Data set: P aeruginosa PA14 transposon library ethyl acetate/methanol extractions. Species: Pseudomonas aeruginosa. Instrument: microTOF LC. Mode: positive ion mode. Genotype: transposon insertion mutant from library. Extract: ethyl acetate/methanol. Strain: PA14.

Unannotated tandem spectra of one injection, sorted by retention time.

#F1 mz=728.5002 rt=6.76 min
++++, above 70% of base peak: 728.5060
+++, 30-70%: 699.4901
++, 10-30%: 415.7677, 166.0871, 270.1838, 271.1351, 266.1310, 406.2570, 704.4594, 407.2983, 219.1721, 672.4510, 125.1328, 346.1635, 215.1426, 447.2893, 670.4030, 220.1736

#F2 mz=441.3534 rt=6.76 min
++++, above 70% of base peak: 441.3545
+, below 10%: 67.0554, 147.0502, 179.1403, 231.2233, 259.0455, 229.1827, 340.2068, 225.1096, 245.1814, 197.1366, 157.0543, 261.1014, 373.1337, 228.1321, 362.2924, 135.0397

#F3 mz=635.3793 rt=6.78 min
++++, above 70% of base peak: 635.3781
+++, 30-70%: 251.0887, 269.1024, 205.0860, 575.3514
++, 10-30%: 233.0814, 632.4185, 159.0794, 187.0746, 307.1525
+, below 10%: 523.2587, 252.0925, 206.0942, 261.1408, 519.3018, 223.1008, 633.4050, 212.0961

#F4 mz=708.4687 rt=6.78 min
++++, above 70% of base peak: 708.4670
+++, 30-70%: 346.1612
++, 10-30%: 237.1046, 174.0665
+, below 10%: 144.0756, 210.1142, 302.1384, 672.4506, 339.0319, 509.3467, 357.1301, 347.1665, 427.2966, 407.1822, 171.0772, 365.1862, 117.0882, 157.1181

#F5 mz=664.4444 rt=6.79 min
++++, above 70% of base peak: 664.4363
++, 10-30%: 662.4517
+, below 10%: 377.2324, 661.5018, 224.1541, 111.1178, 243.1195, 313.1616, 312.8909, 267.0836, 470.3199, 314.2228, 489.2511, 554.2722, 177.1070, 261.1630, 260.1750, 370.3192

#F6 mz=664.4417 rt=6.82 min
++++, above 70% of base peak: 664.4412
++, 10-30%: 662.4141, 177.1104
+, below 10%: 89.0629, 455.3329, 97.0981, 510.6717, 661.4734, 277.1083, 295.1223, 376.8245, 487.3221, 353.3102, 151.1049, 168.0975, 175.0941, 133.0840, 177.0224

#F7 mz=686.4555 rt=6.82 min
++++, above 70% of base peak: 686.4568
++, 10-30%: 166.0872
+, below 10%: 567.2079, 144.0743, 374.2798, 133.0914, 341.2541, 161.1142, 355.0616, 219.1723, 94.0759, 568.3015, 83.0856, 89.0603, 360.3055, 311.2923, 335.2403, 373.2078

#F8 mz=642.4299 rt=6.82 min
++++, above 70% of base peak: 642.4233
+, below 10%: 176.9461, 261.0547, 471.1088, 307.0893, 236.0950, 175.0941, 197.0401, 392.2604, 347.2026, 398.1527, 89.0569, 144.0819, 298.1853, 385.7609, 620.4309, 219.1702, 245.0917

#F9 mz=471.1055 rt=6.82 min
++++, above 70% of base peak: 172.1155
+++, 30-70%: 116.0543
++, 10-30%: 456.3672, 225.0715, 215.1895, 288.0345, 337.2507
+, below 10%: 453.3357, 469.2843, 354.1374, 226.0671, 167.0744, 293.2856, 471.1088, 372.0881, 468.3734

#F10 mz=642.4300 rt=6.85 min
++++, above 70% of base peak: 642.4305
+, below 10%: 282.1007, 199.1197, 290.1779, 194.0970, 626.6003, 102.0653, 217.0826, 252.0965, 265.0822, 560.6694, 639.4070, 177.1137, 422.2922, 159.1221, 640.6391, 598.3966, 166.0216

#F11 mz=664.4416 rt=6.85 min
++++, above 70% of base peak: 664.4395
+, below 10%: 377.2085, 662.4183, 166.0873, 410.3016, 583.3831, 89.0570, 596.2313, 620.9129, 493.2786, 333.1897, 362.1958, 485.3265, 413.2896, 543.3876, 227.0651, 239.0623, 288.1670

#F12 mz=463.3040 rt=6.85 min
++++, above 70% of base peak: 463.3017
++, 10-30%: 351.1803
+, below 10%: 352.1778, 353.1982, 425.1919, 261.1739, 297.1189, 461.4471, 349.1773, 173.0340, 378.3978, 408.2513, 279.1496, 377.3818, 461.2007, 461.7484, 149.1292, 164.9720

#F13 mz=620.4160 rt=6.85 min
++++, above 70% of base peak: 620.4121
+, below 10%: 618.4018, 89.0570, 294.1379, 155.0956, 243.1201, 617.4266, 357.1429, 377.2085, 225.0717, 248.1248, 378.2367, 306.1632, 550.3544, 223.1497, 280.1836, 283.1897, 382.2887

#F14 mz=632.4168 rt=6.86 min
++++, above 70% of base peak: 632.4131
+++, 30-70%: 251.0873, 630.4033, 572.3898, 460.2684
++, 10-30%: 262.1415, 290.1455, 269.1043, 308.1516, 207.1318, 263.1451, 629.4220, 518.2769, 575.3491, 307.1454, 293.1718, 280.1550, 573.3902

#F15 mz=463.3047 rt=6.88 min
++++, above 70% of base peak: 463.3051
+++, 30-70%: 351.1781
+, below 10%: 407.2362, 353.1974, 352.1866, 295.1261, 460.3107, 121.1017, 157.0463, 393.2835, 141.0529, 142.0615, 403.2562, 259.2405, 277.0976, 278.1171, 419.2974, 461.3034

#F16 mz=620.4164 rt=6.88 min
++++, above 70% of base peak: 620.4125
+, below 10%: 177.1156, 507.7803, 178.1140, 188.1051, 144.0797, 410.7531, 551.3702, 179.1062, 226.0861, 469.3808, 133.0840, 333.1461, 406.4883, 605.5583, 617.4494, 263.1447, 139.0765

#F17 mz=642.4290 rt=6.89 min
++++, above 70% of base peak: 642.4297
+, below 10%: 166.0871, 260.1650, 267.0841, 421.2506, 188.1051, 228.9705, 89.0508, 239.0718, 595.4058, 133.0929, 221.0824, 302.1719, 446.2520, 288.1125, 319.1231, 348.0462, 169.1238

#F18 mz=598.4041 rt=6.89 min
++++, above 70% of base peak: 598.3996
+, below 10%: 294.1297, 394.7132, 146.0934, 377.2698, 385.1225, 177.1156, 188.1051, 333.1970, 529.3778, 222.1357, 419.2291, 573.7235, 247.1715, 512.3293, 308.1848, 329.3052, 370.1478

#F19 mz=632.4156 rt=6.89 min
++++, above 70% of base peak: 632.4117
+++, 30-70%: 293.1737
++, 10-30%: 460.2629, 630.4016, 251.0941, 629.4102, 572.3905, 266.1399, 463.2693, 308.1483, 598.4114, 141.0605, 205.0860, 280.1535, 216.1376, 610.3990, 267.1349, 599.4409

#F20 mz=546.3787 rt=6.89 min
++++, above 70% of base peak: 546.3752
+++, 30-70%: 225.0746
++, 10-30%: 489.3151, 432.2387, 544.3634, 185.0839, 434.2437
+, below 10%: 207.0696, 543.3871, 377.1901, 437.2289, 179.0708, 281.1293, 379.1913, 167.0708, 189.0592, 180.0800, 321.1349

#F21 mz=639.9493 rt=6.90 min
++++, above 70% of base peak: 211.0989, 636.3895, 637.3864
+++, 30-70%: 408.1992, 469.3393, 205.0841, 270.1494, 597.3204, 178.1180, 269.1655, 312.2939, 463.2419, 405.2170, 441.2436, 444.2748, 188.1051, 200.1010, 245.0816

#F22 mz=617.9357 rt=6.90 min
++++, above 70% of base peak: 211.0876, 377.2113, 233.0937, 87.0473
+++, 30-70%: 146.0934, 365.2391, 79.0572, 421.2382, 145.0782, 560.7894, 137.0917, 83.0855, 133.0901, 552.8179, 225.1000, 250.1366, 438.2495, 205.0817

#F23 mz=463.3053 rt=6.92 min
++++, above 70% of base peak: 463.3022
++, 10-30%: 351.1781
+, below 10%: 352.1834, 407.2397, 141.0514, 353.1887, 165.1027, 293.1652, 277.0974, 159.0575, 439.2640, 255.0700, 292.1620, 85.1019, 191.0891, 377.9756, 123.1089, 158.0543

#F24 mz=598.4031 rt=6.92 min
++++, above 70% of base peak: 598.4005
+, below 10%: 144.0753, 596.3002, 221.1357, 377.2184, 595.3810, 287.1286, 177.1071, 210.1235, 166.0952, 471.3020, 178.1179, 333.1950, 551.3199, 89.0596, 261.1837, 266.1364, 288.1880

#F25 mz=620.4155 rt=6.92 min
++++, above 70% of base peak: 620.4145
+, below 10%: 617.4352, 313.1503, 144.0778, 525.4252, 166.0952, 188.1142, 286.1681, 309.1365, 471.2881, 185.0491, 422.2370, 576.3930, 378.7195, 133.0912, 261.1219, 329.1871, 473.3106

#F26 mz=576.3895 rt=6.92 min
++++, above 70% of base peak: 576.3839
+, below 10%: 133.0839, 465.2460, 291.1170, 544.2635, 337.8476, 144.0721, 362.1344, 111.1178, 446.2744, 544.3825, 109.0647, 200.1009, 273.1328, 558.9340, 466.2421, 303.1364, 380.2965

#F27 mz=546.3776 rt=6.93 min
++++, above 70% of base peak: 546.3738
++, 10-30%: 544.3621, 183.0650, 225.0789
+, below 10%: 434.2504, 437.2170, 165.0569, 207.0727, 543.4434, 489.3230, 379.2035, 137.0618, 377.1946, 360.1842, 280.1685, 376.1847, 161.0617, 177.0901

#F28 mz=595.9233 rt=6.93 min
++++, above 70% of base peak: 144.0767, 177.1109
+++, 30-70%: 377.2117, 592.4170, 89.0592, 419.2188, 551.3049, 420.2374, 593.3918, 166.0913, 225.0712, 133.0862, 296.1742, 350.1659
++, 10-30%: 85.1019, 221.1360, 465.9482, 552.3164

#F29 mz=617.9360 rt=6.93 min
++++, above 70% of base peak: 217.1009, 132.0638, 311.1346, 221.1392, 140.0704, 377.2413, 144.0818, 178.1159, 133.0839, 166.1034, 179.1829, 265.1439, 354.3170, 604.1785
+++, 30-70%: 89.0628, 432.3049, 177.1155, 357.2506

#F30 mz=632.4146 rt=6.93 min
++++, above 70% of base peak: 632.4161
+++, 30-70%: 293.1736
++, 10-30%: 266.1334, 285.1555, 244.1344, 248.1344, 549.3611, 573.4015, 294.1732, 572.3916, 288.1339, 444.1939, 270.1140, 598.3719, 308.1480, 149.0589, 307.1626, 457.2434
